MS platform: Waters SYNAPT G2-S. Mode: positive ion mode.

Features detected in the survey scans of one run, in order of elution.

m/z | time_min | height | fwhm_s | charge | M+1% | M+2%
164.071 | 2.07 | 5.6e2 | 22 | - | - | -
110.060 | 2.07 | 5.4e2 | 13 | - | - | -
135.030 | 2.07 | 4.6e2 | 15 | - | - | -
244.154 | 2.07 | 4.3e2 | 15 | - | - | -
476.140 | 2.07 | 4.2e2 | 16 | - | - | -
154.086 | 2.09 | 1.5e3 | 6 | - | - | -
241.053 | 2.09 | 1.3e3 | 20 | - | - | -
163.111 | 2.09 | 6.9e2 | 6 | - | - | -
309.144 | 2.09 | 6.7e2 | 8 | - | - | -
758.218 | 2.09 | 5.9e2 | 35 | - | - | -
238.127 | 2.09 | 4.8e2 | 14 | - | - | -
633.180 | 2.11 | 1.7e3 | 16 | - | - | -
129.102 | 2.11 | 1.1e3 | 5 | - | - | -
116.046 | 2.11 | 1.1e3 | 16 | - | - | -
799.738 | 2.11 | 1.1e3 | 15 | 2 | 73 | -
147.091 | 2.11 | 1.0e3 | 5 | - | - | -
136.076 | 2.11 | 9.8e2 | 25 | - | - | -
686.198 | 2.11 | 5.0e2 | 11 | - | - | -
335.124 | 2.11 | 4.8e2 | 18 | - | - | -
146.097 | 2.11 | 4.7e2 | 13 | - | - | -
610.181 | 2.11 | 4.0e2 | 67 | - | - | -
808.250 | 2.12 | 1.3e3 | 14 | 2 | 67 | -
186.112 | 2.12 | 1.2e3 | 15 | - | - | -
178.088 | 2.12 | 1.1e3 | 14 | - | - | -
148.112 | 2.12 | 9.2e2 | 28 | - | - | -
231.113 | 2.12 | 8.2e2 | 17 | - | - | -
684.203 | 2.12 | 6.9e2 | 12 | - | - | -
107.060 | 2.12 | 6.1e2 | 11 | - | - | -
158.096 | 2.12 | 5.3e2 | 9 | - | - | -
391.017 | 2.12 | 4.8e2 | 10 | - | - | -
192.102 | 2.14 | 1.6e3 | 30 | - | - | -
251.138 | 2.14 | 1.4e3 | 37 | 1 | 26 | -
255.134 | 2.14 | 9.1e2 | 15 | - | - | -
257.030 | 2.14 | 8.2e2 | 20 | - | - | -
161.136 | 2.14 | 8.0e2 | 32 | - | - | -
269.094 | 2.14 | 6.1e2 | 7 | - | - | -
340.067 | 2.14 | 4.3e2 | 17 | - | - | -
492.164 | 2.16 | 2.3e3 | 17 | 1 | 23 | -
175.123 | 2.16 | 2.2e3 | 32 | - | - | -
650.207 | 2.16 | 2.0e3 | 15 | 1 | 29 | -
191.118 | 2.16 | 1.2e3 | 32 | - | - | -
177.127 | 2.16 | 8.5e2 | 10 | - | - | -
721.221 | 2.16 | 6.3e2 | 8 | - | - | -
225.123 | 2.16 | 4.2e2 | 27 | - | - | -
375.040 | 2.16 | 4.0e2 | 10 | - | - | -
237.123 | 2.19 | 2.2e3 | 28 | - | - | -
729.228 | 2.19 | 1.3e3 | 13 | 2 | 58 | -
149.133 | 2.19 | 6.9e2 | 5 | - | - | -
146.081 | 2.19 | 5.3e2 | 22 | - | - | -
250.143 | 2.19 | 4.9e2 | 30 | - | - | -
135.117 | 2.19 | 4.9e2 | 30 | - | - | -
331.132 | 2.19 | 4.2e2 | 8 | - | - | -
172.039 | 2.20 | 2.1e3 | 30 | 1 | 19 | -
145.048 | 2.20 | 9.0e2 | 7 | - | - | -
149.096 | 2.20 | 7.6e2 | 30 | - | - | -
493.278 | 2.20 | 7.4e2 | 8 | - | - | -
127.086 | 2.20 | 6.7e2 | 21 | - | - | -
126.022 | 2.22 | 1.6e3 | 43 | - | - | -
113.023 | 2.22 | 9.4e2 | 26 | - | - | -
232.154 | 2.22 | 7.1e2 | 4 | - | - | -
209.116 | 2.22 | 6.7e2 | 9 | - | - | -
381.091 | 2.22 | 5.2e2 | 4 | - | - | -
160.076 | 2.22 | 4.8e2 | 7 | - | - | -
136.061 | 2.22 | 4.6e2 | 14 | - | - | -
272.062 | 2.22 | 4.1e2 | 15 | - | - | -
183.068 | 2.24 | 1.0e3 | 17 | - | - | -
184.097 | 2.24 | 8.3e2 | 11 | - | - | -
109.064 | 2.25 | 8.1e2 | 10 | - | - | -
135.080 | 2.25 | 6.8e2 | 39 | - | - | -
355.042 | 2.25 | 6.1e2 | 25 | - | - | -
191.106 | 2.25 | 5.2e2 | 26 | - | - | -
359.122 | 2.25 | 5.1e2 | 4 | - | - | -
131.086 | 2.25 | 4.7e2 | 19 | - | - | -
360.077 | 2.25 | 4.4e2 | 9 | - | - | -
125.071 | 2.27 | 1.0e3 | 20 | - | - | -
184.042 | 2.27 | 4.1e2 | 17 | - | - | -
152.070 | 2.29 | 1.6e3 | 32 | - | - | -
400.268 | 2.29 | 6.6e2 | 10 | - | - | -
282.133 | 2.29 | 6.0e2 | 8 | - | - | -
116.107 | 2.29 | 5.1e2 | 8 | - | - | -
387.124 | 2.29 | 5.0e2 | 5 | - | - | -
180.102 | 2.31 | 2.3e3 | 5 | - | - | -
208.096 | 2.31 | 1.1e3 | 4 | - | - | -
158.061 | 2.31 | 6.8e2 | 10 | - | - | -
101.059 | 2.31 | 6.7e2 | 21 | - | - | -
111.092 | 2.31 | 5.6e2 | 23 | - | - | -
233.092 | 2.32 | 2.0e3 | 9 | - | - | -
147.044 | 2.32 | 9.6e2 | 26 | - | - | -
154.097 | 2.32 | 7.5e2 | 18 | - | - | -
158.059 | 2.32 | 5.4e2 | 11 | - | - | -
114.091 | 2.32 | 5.0e2 | 10 | - | - | -
223.144 | 2.32 | 4.6e2 | 6 | - | - | -
244.104 | 2.34 | 5.1e2 | 7 | - | - | -
165.057 | 2.36 | 8.4e2 | 25 | - | - | -
120.044 | 2.36 | 8.0e2 | 11 | - | - | -
259.095 | 2.36 | 6.2e2 | 6 | - | - | -
218.138 | 2.39 | 8.4e2 | 8 | - | - | -
148.133 | 2.39 | 6.8e2 | 9 | - | - | -
603.068 | 2.39 | 6.2e2 | 10 | - | - | -
106.029 | 2.41 | 9.7e2 | 11 | - | - | -
